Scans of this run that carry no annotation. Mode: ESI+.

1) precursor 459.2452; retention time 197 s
70.0670 15% / 129.1017 7% / 157.0964 7% / 169.1338 20% / 185.0911 7% / 197.1290 9% / 228.1254 6% / 229.1549 100% / 230.1573 13% / 235.1079 8% / 237.1222 7% / 265.1183 11% / 266.1502 7% / 273.1436 8% / 283.1279 7% / 284.1591 10% / 294.1457 6% / 305.1133 35% / 306.1160 7% / 316.1869 6% / 322.1398 19% / 334.1396 8% / 335.1247 31% / 352.1496 15% / 353.1350 18% / 370.1626 11% / 371.1464 9% / 388.1734 17%

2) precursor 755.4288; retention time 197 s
129.1024 5% / 169.1333 8% / 185.0919 3% / 197.1286 9% / 226.1184 5% / 229.1546 16% / 244.1294 8% / 254.1488 3% / 284.1598 23% / 285.1609 4% / 313.1512 3% / 316.1869 21% / 317.1905 4% / 331.1614 3% / 341.1819 4% / 353.2184 5% / 412.2563 8% / 423.2274 4% / 440.2507 16% / 441.2537 4% / 499.2875 6% / 509.2733 5% / 510.2586 4% / 512.3082 32% / 513.3107 9% / 527.2826 26% / 528.2838 6% / 755.4289 100%

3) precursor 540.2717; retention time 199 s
70.0655 12% / 110.0700 5% / 129.1023 4% / 136.0734 4% / 157.0983 8% / 169.1334 7% / 183.1514 6% / 185.0938 5% / 207.1148 5% / 213.1227 5% / 229.1538 100% / 230.1582 18% / 266.1485 6% / 284.1588 8% / 305.1128 16% / 306.1446 4% / 316.1868 10% / 317.1145 5% / 335.1279 25% / 352.1531 6% / 353.1296 9% / 357.1635 5% / 371.1488 8% / 405.6873 5% / 430.1637 5% / 460.1682 6% / 466.1771 5% / 478.1789 5%

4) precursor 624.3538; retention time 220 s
185.0919 3% / 477.9894 4% / 540.0063 11% / 558.0160 4% / 622.0291 100%

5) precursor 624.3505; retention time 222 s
477.9897 4% / 540.0070 11% / 558.0162 4% / 622.0291 100%

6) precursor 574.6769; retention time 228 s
70.0664 7% / 86.0978 25% / 129.1020 24% / 141.1029 27% / 169.0969 19% / 186.1248 13% / 199.1810 44% / 200.1392 4% / 200.1828 9% / 213.0870 4% / 227.1766 11% / 245.1134 100% / 246.1158 13% / 256.1276 6% / 317.1446 6% / 344.1217 6% / 358.1954 5% / 398.2756 4% / 455.2985 6% / 457.2453 5% / 485.2346 6% / 499.2914 11% / 499.9600 5% / 520.3002 7% / 520.8002 4% / 556.2714 5% / 569.8314 9% / 570.3322 7%

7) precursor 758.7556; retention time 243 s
86.0979 13% / 133.0605 27% / 141.1034 17% / 164.1085 13% / 169.0985 21% / 194.1160 10% / 199.1801 27% / 212.1278 40% / 227.1028 51% / 230.1393 46% / 246.1446 26% / 248.1486 26% / 256.1334 17% / 277.1930 43% / 305.1853 28% / 307.2009 28% / 325.2117 53% / 326.2160 15% / 335.2009 15% / 340.1893 22% / 341.1900 12% / 343.2238 15% / 353.2078 14% / 455.2166 15% / 472.2423 100% / 473.2439 20% / 730.4083 14% / 734.4072 11%

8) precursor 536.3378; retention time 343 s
184.0735 100% / 185.0746 4% / 307.2101 10%

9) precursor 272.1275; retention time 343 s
109.0991 3% / 135.0423 3% / 183.1741 13% / 201.0566 11% / 240.2322 100% / 241.2352 21% / 254.2483 11%

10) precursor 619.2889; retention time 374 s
204.9727 4% / 216.0626 4% / 289.9426 6% / 290.9276 4% / 291.9393 5% / 309.9521 3% / 331.9553 9% / 351.9592 8% / 353.9560 5% / 359.2601 7% / 393.9709 16% / 413.9764 12% / 415.9723 12% / 455.9894 18% / 475.9930 23% / 477.9886 36% / 478.9810 3% / 540.0056 100% / 541.0062 9% / 558.0159 38% / 559.0142 4%

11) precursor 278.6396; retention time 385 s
86.0985 14% / 98.9839 11% / 104.1081 34% / 110.9765 18% / 112.9909 15% / 118.9214 7% / 124.9997 92% / 130.9996 8% / 136.9323 23% / 139.0321 15% / 146.9954 15% / 149.0117 10% / 154.9417 26% / 162.9462 12% / 172.9491 8% / 180.9586 18% / 181.0265 17% / 184.0737 100% / 190.9659 7% / 192.9586 9% / 198.9681 22% / 216.9815 12% / 240.0998 24%

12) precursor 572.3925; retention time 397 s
104.1075 52% / 125.0012 8% / 181.0258 5% / 184.0734 25% / 240.0998 6% / 258.1100 100% / 259.1142 9% / 359.2577 3% / 385.2742 14% / 457.2376 3% / 480.3458 66% / 481.3488 21% / 482.3557 3%

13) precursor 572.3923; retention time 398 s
86.0977 3% / 104.1078 66% / 114.0924 5% / 124.9996 14% / 181.0269 7% / 184.0738 35% / 185.0754 4% / 240.0998 9% / 258.1103 100% / 259.1123 8% / 313.2772 5% / 359.2594 8% / 385.2702 5% / 480.3447 48% / 481.3481 14% / 482.3535 6%

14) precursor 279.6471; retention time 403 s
86.0982 18% / 98.9845 15% / 104.1077 25% / 110.9785 6% / 112.9898 8% / 118.9210 12% / 124.9999 67% / 131.0039 17% / 136.9311 28% / 139.0350 7% / 146.9967 10% / 149.0149 6% / 154.9427 23% / 162.9479 9% / 165.0084 6% / 166.0634 12% / 172.9543 15% / 180.9579 19% / 181.0264 10% / 184.0735 100% / 185.0800 9% / 189.0453 7% / 190.9606 16% / 198.9682 22% / 216.9780 21% / 228.9758 7% / 240.0978 26% / 257.1054 5%

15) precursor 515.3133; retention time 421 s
86.0974 3% / 104.1078 33% / 146.9823 19% / 184.0737 4% / 313.2739 23% / 314.2751 3% / 459.2487 100% / 460.2527 16% / 478.3302 7% / 485.7766 4% / 515.3151 4%

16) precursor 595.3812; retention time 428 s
104.1083 5% / 146.9841 3% / 184.0748 24% / 221.0175 9% / 280.0882 9% / 451.2166 3% / 475.2796 3% / 481.3416 3% / 593.3231 4% / 595.3793 100%

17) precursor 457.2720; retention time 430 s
120.9668 7% / 145.9965 6% / 154.9391 9% / 172.9513 10% / 176.9923 42% / 195.0050 8% / 228.9776 11% / 266.2817 16% / 270.9254 6% / 290.9341 6% / 337.2707 6% / 399.2307 8% / 415.1912 5% / 417.2393 100% / 418.2434 21% / 433.1963 12% / 451.2131 18%

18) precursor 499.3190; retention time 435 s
86.0971 5% / 104.1074 19% / 146.9823 5% / 184.0736 18% / 443.2534 100% / 444.2579 20%

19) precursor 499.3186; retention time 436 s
86.0978 3% / 104.1077 8% / 146.9809 6% / 184.0723 13% / 443.2548 100% / 444.2583 15%

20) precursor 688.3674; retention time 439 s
120.0443 15% / 150.0549 7% / 154.0500 13% / 166.0497 84% / 167.0546 6% / 184.0707 15% / 196.0612 46% / 197.0666 8% / 214.0723 57% / 215.0746 10% / 232.0820 48% / 250.0906 12% / 341.3049 100% / 342.3064 32% / 480.3589 5% / 604.3232 28% / 605.3280 10% / 605.4183 8%

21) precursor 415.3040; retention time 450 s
415.2152 7% / 415.3036 100%

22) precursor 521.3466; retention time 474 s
104.1060 3% / 123.1172 2% / 125.0001 3% / 181.0239 2% / 184.0742 20% / 475.2745 3% / 521.3465 100%

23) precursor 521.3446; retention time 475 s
104.1052 3% / 124.9988 3% / 184.0749 16% / 240.0994 2% / 521.3445 100%

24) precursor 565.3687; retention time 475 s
184.0738 6% / 282.2769 5% / 425.3334 19% / 563.3513 10% / 565.3722 100%

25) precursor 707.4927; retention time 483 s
184.0716 3% / 705.4371 3% / 707.4929 100%

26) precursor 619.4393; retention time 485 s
184.0738 7% / 269.9354 2% / 289.9444 4% / 331.9522 6% / 349.9677 2% / 351.9601 5% / 393.9711 15% / 395.9635 3% / 413.9773 10% / 415.9739 7% / 455.9869 11% / 457.9799 4% / 475.9941 14% / 477.9901 24% / 478.9871 3% / 540.0056 74% / 541.0057 5% / 558.0176 23% / 619.4402 100%

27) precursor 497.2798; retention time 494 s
184.0735 11% / 441.2194 19% / 442.2172 4% / 497.2782 100%

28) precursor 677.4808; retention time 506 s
184.0726 23% / 353.2657 9% / 373.2057 4% / 675.4241 6% / 677.4808 100%

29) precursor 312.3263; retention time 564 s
88.0768 17% / 312.3266 100%

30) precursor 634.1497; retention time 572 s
184.0703 4% / 223.0658 5% / 225.0618 8% / 286.0106 5% / 300.0631 5% / 301.0614 8% / 302.0583 5% / 355.0701 5% / 356.0780 7% / 357.0721 10% / 358.0702 5% / 361.0245 5% / 634.1498 100%

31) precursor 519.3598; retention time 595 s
116.0525 6% / 120.0809 20% / 125.0001 4% / 166.0847 6% / 174.0932 7% / 184.0722 71% / 206.0628 12% / 220.1022 4% / 252.0709 4% / 268.3003 26% / 269.3090 5% / 283.2485 4% / 292.3025 7% / 309.2617 9% / 326.2886 100% / 327.2939 23% / 328.2878 6% / 370.3480 3% / 416.3552 17% / 417.3534 5% / 473.3589 5% / 474.3605 4% / 502.3325 11% / 517.3729 5% / 519.3602 37%

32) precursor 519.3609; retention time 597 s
116.0522 5% / 120.0809 31% / 121.0833 6% / 125.0025 5% / 166.0859 6% / 174.0916 9% / 184.0735 86% / 206.0665 14% / 252.0724 4% / 268.3000 22% / 269.2977 8% / 292.3010 4% / 326.2893 100% / 327.2875 16% / 370.3422 7% / 371.3431 4% / 416.3507 15% / 417.3618 5% / 502.3319 5% / 517.3747 5% / 519.3601 31%

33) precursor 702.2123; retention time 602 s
73.0494 9% / 149.0442 11% / 167.0568 8% / 184.0746 31% / 223.0648 48% / 224.0632 16% / 225.0428 16% / 281.0517 14% / 285.0099 42% / 286.0135 10% / 287.0028 11% / 297.0841 13% / 298.0799 10% / 299.0624 57% / 300.0616 21% / 301.0597 10% / 355.0702 100% / 356.0703 48% / 357.0685 19% / 359.0292 51% / 360.0247 20% / 361.0300 12% / 371.1031 24% / 372.1038 13% / 373.0890 11% / 429.0938 24% / 430.0831 8% / 445.1204 10%

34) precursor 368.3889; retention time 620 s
144.1393 18% / 368.3892 100%

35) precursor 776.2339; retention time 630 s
149.0443 6% / 167.0552 9% / 184.0745 98% / 185.0767 6% / 223.0639 32% / 224.0628 8% / 225.0444 10% / 281.0516 12% / 285.0105 21% / 297.0873 13% / 299.0618 54% / 300.0639 13% / 301.0589 8% / 341.0204 9% / 355.0706 100% / 356.0710 34% / 357.0698 18% / 358.0729 7% / 359.0299 39% / 360.0295 20% / 361.0253 9% / 371.1021 35% / 372.0978 12% / 373.0908 11% / 429.0885 28% / 430.0894 16% / 431.0846 7% / 445.1231 9%

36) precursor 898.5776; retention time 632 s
95.0878 8% / 97.0662 6% / 152.0697 6% / 184.0744 6% / 188.0916 24% / 189.0949 7% / 206.1037 15% / 220.0339 11% / 250.0454 6% / 268.0567 6% / 275.2732 8% / 293.2845 43% / 294.2879 6% / 313.2732 20% / 359.2575 9% / 530.3253 5% / 560.2806 19% / 595.5068 86% / 596.5126 33% / 597.5204 12% / 599.5026 100% / 600.5096 34% / 814.5337 10% / 815.5317 7% / 818.5302 6% / 844.5507 6% / 880.5610 6% / 898.5817 8%

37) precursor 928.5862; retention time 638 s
188.0920 14% / 220.0352 7% / 265.2531 4% / 268.0605 3% / 286.0653 4% / 304.0791 3% / 326.0612 10% / 339.2896 20% / 340.2924 4% / 623.5006 6% / 624.5179 3% / 625.5192 100% / 626.5223 47% / 627.5255 12% / 844.5463 5%

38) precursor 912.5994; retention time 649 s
95.0870 7% / 97.0667 7% / 121.1031 9% / 188.0916 30% / 206.0182 19% / 206.1020 8% / 220.0378 11% / 279.2697 60% / 280.2700 10% / 290.0410 22% / 304.0777 7% / 308.0504 10% / 326.0612 66% / 327.0645 12% / 387.2909 20% / 588.3079 14% / 609.5273 100% / 610.5252 65% / 611.5261 11% / 703.4631 8% / 704.4717 8% / 828.5466 14% / 829.5576 7% / 895.5807 7% / 908.5591 11% / 909.5632 25% / 910.5687 14% / 912.5961 16%

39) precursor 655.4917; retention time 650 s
319.2233 7% / 355.2432 4% / 375.2509 5% / 655.4883 100%

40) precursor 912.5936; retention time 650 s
121.1006 5% / 188.0912 25% / 206.0203 10% / 206.1031 10% / 220.0402 5% / 279.2673 50% / 280.2696 9% / 286.0664 5% / 290.0410 13% / 308.0517 10% / 326.0609 39% / 327.0606 6% / 387.2900 20% / 388.2926 5% / 588.3066 12% / 589.3100 5% / 609.5242 100% / 610.5293 53% / 611.5278 12% / 613.5221 6% / 703.4697 5% / 704.4688 8% / 828.5526 8% / 894.5833 6% / 908.5609 7% / 909.5726 18% / 910.5667 6% / 912.5950 9%

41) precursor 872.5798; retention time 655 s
87.0454 5% / 184.0730 7% / 188.0872 4% / 206.1030 7% / 292.0572 9% / 293.2898 7% / 335.2681 5% / 536.2816 4% / 571.5072 25% / 572.5046 8% / 575.5032 19% / 869.5938 10% / 870.6152 6% / 872.5753 100%

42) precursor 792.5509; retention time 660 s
81.0704 12% / 97.0620 9% / 107.0844 8% / 114.0932 56% / 119.0909 12% / 121.1028 11% / 135.1157 23% / 145.1031 9% / 147.1156 10% / 159.1180 8% / 184.0743 8% / 279.2696 49% / 280.2742 18% / 317.2087 15% / 335.2273 11% / 351.2679 10% / 475.3643 10% / 477.3544 9% / 479.3687 15% / 515.3320 16% / 581.4901 62% / 582.4962 44% / 599.4998 8% / 635.4626 12% / 649.5136 31% / 650.5155 19% / 789.5824 100% / 790.5900 70%

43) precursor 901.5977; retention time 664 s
87.0450 5% / 99.0812 3% / 175.1317 2% / 188.0958 3% / 292.0575 3% / 326.0586 4% / 341.2985 2% / 417.2477 4% / 533.3218 4% / 601.5176 25% / 602.5203 7% / 603.5227 4% / 625.5209 8% / 626.5185 5% / 649.4255 2% / 707.4532 5% / 820.5490 2% / 898.6394 4% / 899.6047 4% / 899.6753 3% / 901.5964 100%

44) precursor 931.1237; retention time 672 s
152.0733 3% / 164.0087 3% / 188.0895 3% / 206.0189 5% / 228.0885 3% / 290.0396 7% / 308.0509 5% / 326.0604 17% / 341.3076 6% / 342.3076 2% / 417.2418 2% / 475.2910 3% / 577.5128 2% / 591.3670 2% / 625.4507 3% / 625.5191 39% / 626.5229 19% / 627.5256 6% / 707.4385 3% / 765.4984 3% / 766.4923 2% / 810.5087 2% / 844.5389 3% / 881.5900 3% / 928.1359 3% / 928.5850 4% / 928.6362 3% / 931.1191 100%

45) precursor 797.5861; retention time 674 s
99.0834 2% / 277.2206 2% / 279.2304 2% / 319.2270 11% / 333.2033 4% / 463.3738 2% / 481.3795 2% / 501.3553 5% / 502.3503 3% / 515.3336 3% / 517.3511 8% / 518.3523 2% / 615.4954 2% / 637.4780 7% / 638.4764 3% / 794.4901 3% / 794.5646 5% / 795.5746 36% / 797.5870 100%

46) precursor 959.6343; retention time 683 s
417.2420 4% / 475.2898 3% / 591.3730 4% / 592.3758 3% / 649.4141 4% / 707.4594 3% / 765.4935 3% / 766.5013 3% / 794.5067 3% / 797.5901 2% / 823.5463 4% / 881.5902 2% / 955.6782 4% / 956.5648 4% / 956.6796 8% / 957.5791 4% / 957.6481 5% / 957.6971 7% / 959.6387 100%

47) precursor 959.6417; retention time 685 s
258.1634 3% / 533.3235 2% / 591.3687 5% / 649.4114 3% / 707.4611 4% / 708.4520 2% / 765.5124 3% / 823.5379 4% / 881.5811 2% / 955.6818 6% / 956.5583 4% / 956.6938 5% / 957.1414 4% / 957.5896 3% / 957.7076 4% / 959.6348 100%

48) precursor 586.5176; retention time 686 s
583.4950 4% / 586.5178 100%

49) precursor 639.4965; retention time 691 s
639.4173 7% / 639.4949 100%

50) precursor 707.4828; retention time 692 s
639.4959 100% / 640.4966 45% / 641.5027 14% / 705.4700 3% / 705.8035 6%

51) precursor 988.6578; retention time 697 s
87.0447 5% / 99.0807 4% / 206.1416 4% / 649.4089 3% / 707.4562 8% / 824.5382 4% / 882.5854 3% / 986.6839 3% / 988.6583 100%

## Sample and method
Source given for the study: food metagenome
MS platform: maXis
Sample: setting: solid material, frozen; method: C18 reverse phase UHPLC, ESI positive, Bruker maXis impact HD; material: Elk; extract: ethanol-water (19:1)
Dataset: GFOP - Food - Beverage - Data set 1
Accession: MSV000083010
